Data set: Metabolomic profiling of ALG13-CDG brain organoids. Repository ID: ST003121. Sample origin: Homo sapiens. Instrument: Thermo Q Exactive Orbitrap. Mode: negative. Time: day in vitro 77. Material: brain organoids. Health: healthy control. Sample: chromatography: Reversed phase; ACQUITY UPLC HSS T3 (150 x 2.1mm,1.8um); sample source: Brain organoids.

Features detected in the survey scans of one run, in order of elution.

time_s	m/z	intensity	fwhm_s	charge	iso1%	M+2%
64	552.991	1.1e6	15	1	14	-
64	489.085	8.9e5	10	-	-	-
64	903.001	8.8e5	5	2	62	-
64	407.081	7.9e5	9	-	-	-
64	716.996	7.4e5	13	1	20	-
64	555.114	6.9e5	10	-	-	-
64	568.965	6.8e5	13	-	-	-
64	243.075	5.7e5	7	-	-	-
64	795.973	5.4e5	5	1	43	-
64	860.934	5.4e5	7	-	-	-
65	551.032	1.7e7	9	1	15	3
65	731.011	1.0e7	9	1	18	6
65	633.036	9.4e6	9	1	17	4
65	746.985	6.4e6	8	1	22	13
65	715.038	5.7e6	10	1	21	6
65	145.098	5.4e6	11	1	7	-
65	227.101	4.8e6	9	1	8	-
65	895.014	2.6e6	10	1	28	-
65	844.960	1.8e6	9	1	25	23
65	255.107	1.7e6	13	1	10	-
65	821.000	1.1e6	7	1	35	-
65	537.017	8.7e5	18	1	17	-
65	738.998	7.8e5	7	1	33	-
65	944.001	7.7e5	7	-	-	-
65	131.083	6.9e5	9	-	-	-
65	696.931	6.1e5	7	-	-	-
65	155.033	5.9e5	17	-	-	-
65	72.115	5.8e5	7	-	-	-
65	697.997	5.5e5	6	2	48	-
66	173.104	3.4e6	9	1	11	-
66	797.039	2.5e6	10	-	-	-
66	391.107	1.5e6	10	1	16	-
66	814.016	1.5e6	9	-	-	-
66	309.104	1.3e6	17	-	-	-
66	473.111	1.3e6	10	1	19	-
66	992.988	1.2e6	9	1	33	-
66	911.990	9.5e5	9	1	44	-
66	862.000	8.3e5	7	-	-	-
66	571.088	8.1e5	8	1	17	-
66	830.985	7.4e5	8	-	-	-
66	1008.962	7.2e5	9	1	33	-
66	167.083	7.2e5	4	-	-	-
66	653.091	7.0e5	7	1	26	-
66	854.013	6.3e5	7	2	55	-
66	787.986	6.2e5	7	1	41	-
66	936.015	6.0e5	7	2	57	-
66	735.093	5.5e5	10	-	-	-
66	977.015	1.2e6	10	1	32	-
66	879.041	1.0e6	11	1	34	-
66	305.013	6.3e5	13	-	-	-
67	263.097	7.7e6	5	1	13	6
67	236.065	3.2e6	7	-	-	-
67	147.068	7.1e5	5	-	-	-
67	233.086	5.6e5	4	-	-	-
67	961.042	5.4e5	10	-	-	-
67	318.068	8.1e5	14	-	-	-
71	156.991	1.6e7	3	-	-	-
74	141.021	5.5e5	5	-	-	-
75	142.020	8.2e6	6	-	-	-
77	497.957	1.3e6	12	1	11	8
77	480.985	8.1e5	13	-	-	-
77	142.975	6.4e5	28	-	-	-
78	481.983	2.5e6	12	1	10	3
78	398.982	1.1e6	9	-	-	-
78	415.953	1.1e6	11	1	7	7
78	116.929	6.3e6	12	-	-	-
78	399.979	2.2e6	10	1	11	-
79	221.958	5.7e5	3	-	-	-
80	317.976	5.0e6	9	1	9	1
81	212.075	1.4e7	31	-	-	-
81	234.976	1.2e7	10	-	-	-
81	116.929	8.6e6	4	-	-	-
81	154.062	7.3e6	10	1	6	-
81	236.971	4.6e6	10	-	-	-
81	232.975	2.8e6	11	1	5	3
81	316.978	2.5e6	9	1	9	37
81	236.977	1.2e6	10	1	17	7
81	207.968	1.1e6	11	-	-	-
81	208.950	7.5e5	10	-	-	-
81	333.950	7.4e5	9	-	-	-
81	238.969	6.9e5	11	-	-	-
81	303.961	6.5e5	7	-	-	-
81	177.968	5.4e5	9	-	-	-
81	158.939	3.6e6	8	1	2	3
81	249.978	2.6e6	12	1	6	-
81	221.958	8.2e5	7	1	7	-
81	240.970	7.3e5	11	-	-	-
82	102.056	7.3e6	2	-	-	-
83	235.979	7.3e5	10	-	-	-
84	184.059	1.0e7	4	1	6	1
84	200.033	1.6e6	4	1	6	7
84	266.062	1.1e6	5	1	10	-
84	158.119	8.6e5	12	1	8	-
84	361.018	8.0e5	5	1	10	-
84	265.000	6.4e5	4	-	-	-
84	279.015	4.7e6	4	1	8	-
84	227.101	2.5e6	4	1	9	-
84	278.018	2.0e6	4	1	5	37
84	130.944	1.6e6	12	-	-	-
84	322.057	1.5e6	4	1	11	-
84	94.030	1.2e6	52	-	-	-
84	201.981	1.0e6	4	1	11	-
84	321.059	7.3e5	4	-	-	-
84	96.970	7.0e5	18	-	-	-
85	115.921	4.0e6	11	-	-	-
85	170.044	1.5e6	7	1	5	-
85	155.002	1.2e6	11	-	-	-
85	100.934	6.8e5	12	-	-	-
85	99.926	5.7e5	18	-	-	-
85	145.062	4.5e6	2	-	-	-
85	291.988	9.4e5	12	1	8	-
86	282.119	2.8e6	2	1	11	-
86	104.035	2.4e6	2	-	-	-
86	122.025	1.3e6	49	-	-	-
87	74.025	3.8e6	2	-	-	-
87	156.028	2.5e6	3	-	-	-
87	220.119	2.1e6	3	1	10	-
87	250.984	1.4e6	3	-	-	-
87	146.082	8.0e5	3	-	-	-
87	249.986	6.2e5	3	-	-	-
87	186.038	1.2e6	4	-	-	-
87	201.049	9.9e5	3	-	-	-
87	265.995	6.7e5	3	-	-	-
87	171.039	6.2e5	3	-	-	-
88	227.065	3.1e6	5	-	-	-
88	161.046	2.0e6	3	-	-	-
88	242.076	1.8e6	3	1	8	-
88	231.060	6.7e5	3	-	-	-
88	127.051	1.0e7	2	-	-	-
88	118.051	7.1e6	2	-	-	-
88	128.035	5.8e6	2	-	-	-
88	272.086	3.9e6	3	1	9	-
88	306.166	1.5e6	4	1	11	-
88	288.060	9.1e5	3	-	-	-
88	243.039	7.9e5	6	-	-	-
88	271.067	6.9e5	4	-	-	-
88	215.065	5.7e5	3	-	-	-
89	254.088	1.6e7	6	1	9	6
89	74.025	7.9e6	5	1	2	-
89	119.035	6.7e6	6	-	-	-
89	221.060	5.3e6	5	-	-	-
89	207.044	2.2e6	5	1	9	-
89	71.014	1.5e6	2	-	-	-
89	361.137	1.5e6	3	1	15	-
89	331.127	9.8e5	4	-	-	-
89	453.091	7.2e5	4	-	-	-
89	299.097	6.4e5	3	-	-	-
89	250.104	5.6e5	3	-	-	-
89	131.046	6.4e6	5	1	5	-
89	288.075	6.0e6	2	-	-	-
89	239.016	5.7e6	5	1	8	10
89	316.116	5.1e6	5	1	10	-
89	311.109	3.1e6	5	1	13	-
89	242.080	1.4e6	5	-	-	-
89	334.125	1.3e6	5	1	16	-
89	326.122	1.1e6	2	-	-	-
89	481.164	6.4e5	4	-	-	-
89	113.036	6.2e5	5	-	-	-
90	402.164	1.6e7	3	1	14	1
90	313.112	1.4e7	5	1	11	2
90	291.130	7.0e6	3	1	10	-
90	286.114	3.1e6	6	1	10	-
90	329.086	2.9e6	5	1	11	9
90	382.099	9.8e5	4	-	-	-
90	266.088	9.2e5	6	-	-	-
90	345.142	9.0e5	5	-	-	-
90	582.228	8.9e5	3	1	19	-
90	471.152	8.3e5	3	-	-	-
90	495.114	6.5e5	4	-	-	-
90	114.020	6.2e5	11	-	-	-
90	278.981	5.5e5	6	-	-	-
91	128.035	1.4e7	4	1	5	-
91	116.929	1.1e7	10	-	-	-
91	108.013	7.2e6	2	1	4	9
91	143.035	6.7e6	2	-	-	-
91	394.112	5.7e6	5	1	11	-
91	494.117	4.1e6	5	1	14	10
91	493.120	2.0e6	5	-	-	-
91	193.065	1.6e6	3	-	-	-
91	101.072	1.5e6	5	-	-	-
91	125.036	1.4e6	5	-	-	-
91	415.156	8.6e5	3	-	-	-
91	292.058	7.6e5	4	-	-	-
91	381.109	7.1e5	3	-	-	-
91	114.934	6.0e5	17	-	-	-
91	373.128	5.8e5	3	-	-	-
91	161.046	1.4e7	3	1	7	-
91	146.059	3.9e6	5	1	6	-
91	332.168	2.7e6	4	1	12	-
91	276.063	2.4e6	3	-	-	-
91	326.122	1.9e6	3	-	-	-
91	365.114	1.2e6	4	-	-	-
91	109.041	1.1e6	5	-	-	-
91	385.146	1.1e6	4	1	15	-
91	457.068	7.0e5	2	-	-	-
91	496.180	6.8e5	6	-	-	-
91	280.103	5.9e5	3	-	-	-
92	327.140	1.3e7	4	1	11	-
92	304.070	5.3e6	3	1	10	-
92	487.178	2.9e6	5	1	19	-
